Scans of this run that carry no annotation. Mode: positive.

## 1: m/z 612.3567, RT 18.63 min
355.0735[100]; 357.0600[64]; 357.0753[64]; 295.2267[55]; 356.0615[53]; 283.0564[48]; 221.0844[32]; 155.1072[31]; 266.9963[23]; 326.9734[19]; 281.0364[18]; 267.9906[17]; 148.0697[17]; 73.0483[15]; 402.9861[14]; 284.9977[12]; 282.0464[12]; 281.0467[9]; 69.0359[6]; 266.9824[6]; 173.1108[5]

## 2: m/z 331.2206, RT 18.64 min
313.0348[100]; 144.0976[86]; 98.9841[75]; 313.2858[46]; 86.0992[42]; 72.0838[39]; 160.1300[39]; 296.2543[30]; 313.1927[23]; 295.1659[22]; 331.2194[16]; 146.1201[11]; 139.0629[10]; 107.0452[4]

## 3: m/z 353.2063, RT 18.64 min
299.2228[100]; 223.1416[86]; 171.0023[57]; 353.2082[54]; 283.1606[36]; 335.2214[26]; 171.1149[19]; 93.0711[14]

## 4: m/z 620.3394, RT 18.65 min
263.1426[100]; 234.1457[49]; 430.2364[44]; 173.0949[37]; 358.2184[27]; 211.1373[20]; 70.0657[15]; 349.1917[13]; 262.1744[6]

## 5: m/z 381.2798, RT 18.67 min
318.2177[100]; 381.2823[84]; 249.1130[41]; 300.2002[30]; 137.0417[20]; 363.1408[16]; 77.0406[11]

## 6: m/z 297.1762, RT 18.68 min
281.0569[100]; 248.9867[88]; 265.0207[74]; 191.0022[25]; 207.0281[20]; 205.0186[12]; 84.9599[7]; 202.9926[7]; 214.9191[6]; 140.9181[5]; 207.0388[5]; 192.9799[4]; 186.1445[4]; 176.9851[4]; 281.0211[4]; 110.0580[3]; 93.0698[3]; 85.0697[3]; 73.0532[3]; 70.0652[3]; 151.1093[3]; 128.9570[2]; 77.0403[2]; 73.0472[2]

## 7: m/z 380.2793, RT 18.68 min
317.2090[100]; 257.1849[21]; 312.1250[18]; 271.2066[17]; 335.2179[15]; 299.2090[15]; 281.1880[12]; 147.1113[12]; 193.1182[9]; 121.0988[9]; 163.1098[7]; 137.0979[6]; 108.0416[5]; 175.1070[5]; 169.0958[5]; 161.0923[5]; 161.1430[5]; 119.0855[4]; 187.1075[4]; 177.1288[3]; 136.0309[3]; 135.0828[3]; 335.2396[2]; 318.2310[2]; 136.0429[2]; 299.1826[2]; 210.0918[2]; 161.1264[2]; 156.0966[2]

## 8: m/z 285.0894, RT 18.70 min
153.9937[100]; 84.9598[10]; 143.0800[10]; 111.9881[9]; 171.0116[4]

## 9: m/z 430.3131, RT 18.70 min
118.0821[100]; 118.0915[46]; 317.1791[19]; 158.0927[18]; 118.0985[15]; 384.1576[14]; 264.1067[12]; 57.0737[5]

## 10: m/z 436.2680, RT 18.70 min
124.0381[100]; 155.1037[33]; 149.0224[18]; 436.2718[14]; 81.0705[10]; 109.1004[7]; 119.0481[4]; 78.0350[3]; 167.0329[3]; 80.0545[2]

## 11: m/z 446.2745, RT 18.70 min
446.2751[100]; 292.2720[23]; 136.0564[12]; 72.0854[9]; 162.0754[4]

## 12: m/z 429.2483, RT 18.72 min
185.0995[100]; 229.0365[89]; 383.2011[86]; 168.0786[76]; 196.0682[62]; 158.0984[55]; 411.1937[30]; 196.0820[21]; 86.0998[14]

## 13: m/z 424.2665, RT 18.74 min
424.2721[100]; 406.2536[31]; 149.0174[20]; 281.0931[11]; 248.0848[10]; 365.1482[8]; 79.0537[8]; 221.9647[7]; 196.0681[3]; 143.0799[3]

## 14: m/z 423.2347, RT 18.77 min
387.1521[100]

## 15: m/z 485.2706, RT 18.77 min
353.2289[100]

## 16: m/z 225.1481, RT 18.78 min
192.9948[100]; 209.0269[74]; 164.9693[30]; 192.0083[24]; 162.9405[13]; 191.0168[10]; 166.9838[6]; 134.9648[6]; 116.9945[5]; 73.0491[4]; 67.9341[2]

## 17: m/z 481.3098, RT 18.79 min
144.0996[100]; 481.3030[82]; 196.1398[33]; 278.2166[29]; 296.2303[21]; 86.0976[21]; 427.3277[21]; 70.0675[18]; 274.1509[17]; 237.1486[15]; 257.1840[8]; 79.0557[7]; 171.1012[7]; 213.1431[5]; 195.1466[3]; 69.0378[2]

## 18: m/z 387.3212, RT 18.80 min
387.3185[100]; 369.3064[24]; 352.2822[22]; 334.2725[17]; 277.1216[12]; 86.0992[7]; 135.0869[6]; 204.1440[5]; 72.0818[5]; 143.0521[4]

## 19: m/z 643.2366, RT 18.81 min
191.0683[100]; 643.2432[65]; 181.0471[54]; 167.0692[45]; 225.0742[40]; 417.1477[33]; 263.0959[19]; 235.0882[18]; 163.0711[17]; 387.1465[14]; 165.0553[11]; 263.0767[9]; 233.0813[9]; 207.0722[8]; 359.1525[8]; 173.0597[8]; 417.1756[7]; 611.1992[7]; 148.0553[7]; 131.0504[7]; 233.0705[7]; 209.0723[6]; 387.1187[6]; 339.1201[5]; 219.0852[4]; 185.0496[4]; 109.0661[3]; 229.0888[2]; 203.0737[2]; 193.0819[2]; 137.0558[2]; 107.0482[2]

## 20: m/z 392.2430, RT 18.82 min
149.0236[100]; 150.0238[40]; 374.1890[12]; 150.0367[9]; 57.0699[6]; 109.0660[3]; 374.2258[3]; 147.0795[2]; 121.0318[2]

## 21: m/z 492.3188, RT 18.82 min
261.1425[100]; 451.1601[66]; 107.0817[32]; 127.0409[23]; 303.1548[18]

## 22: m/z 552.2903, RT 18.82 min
402.2354[100]; 384.2256[28]; 534.2693[18]; 162.0640[17]; 534.2996[13]; 534.1992[9]; 371.1051[7]; 270.1125[2]; 188.0787[1]

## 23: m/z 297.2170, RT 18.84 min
281.0501[100]; 248.9849[96]; 265.0201[82]; 207.0302[20]; 190.9941[19]; 205.0147[12]; 73.0489[11]; 207.0190[8]; 179.0006[7]; 164.9872[7]; 156.1350[5]; 150.0234[5]; 220.9430[5]; 191.0074[4]; 91.0583[4]; 88.0839[4]; 156.1454[3]; 77.0409[3]; 165.1241[1]; 130.8865[1]; 118.9972[1]

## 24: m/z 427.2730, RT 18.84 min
427.2782[100]; 391.2740[26]; 409.2698[13]; 374.2368[13]; 88.0766[12]; 204.1026[9]; 257.1022[7]; 159.0719[5]; 409.2541[4]; 373.2464[4]; 171.0779[3]

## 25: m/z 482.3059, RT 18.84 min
358.1729[100]; 144.0979[32]

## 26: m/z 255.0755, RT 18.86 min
181.0729[100]; 209.0691[98]; 154.0647[70]; 127.0560[18]; 237.0690[17]; 161.0974[9]; 179.0574[8]; 72.9386[8]; 237.0540[7]; 182.0640[6]; 128.0446[3]; 153.0629[2]; 140.0542[2]

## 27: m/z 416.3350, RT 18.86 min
416.3386[100]; 242.1581[35]; 153.1083[17]; 207.1393[13]; 142.0723[5]; 93.0711[4]; 55.0617[3]

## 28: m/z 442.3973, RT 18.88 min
367.3240[100]; 207.0795[25]

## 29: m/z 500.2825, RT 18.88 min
167.0376[100]; 197.1260[49]; 168.0787[46]; 158.0893[35]; 482.1969[31]; 213.1077[31]; 185.1045[10]

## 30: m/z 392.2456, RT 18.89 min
149.0234[100]; 150.0258[71]; 339.2372[28]; 339.2597[26]; 121.0252[21]; 303.2319[20]; 95.0496[19]; 321.2455[17]; 197.1299[13]; 392.2435[11]; 357.2555[11]; 357.2777[11]; 109.0632[10]; 165.0962[10]; 111.0813[8]; 105.0753[8]; 130.0838[6]; 71.0843[6]; 261.2122[6]; 167.0276[5]; 127.0745[4]

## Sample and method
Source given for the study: vinegar
MS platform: Agilent 5977B,  TripleTOF5600
This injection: material: commercial vinegar
Project: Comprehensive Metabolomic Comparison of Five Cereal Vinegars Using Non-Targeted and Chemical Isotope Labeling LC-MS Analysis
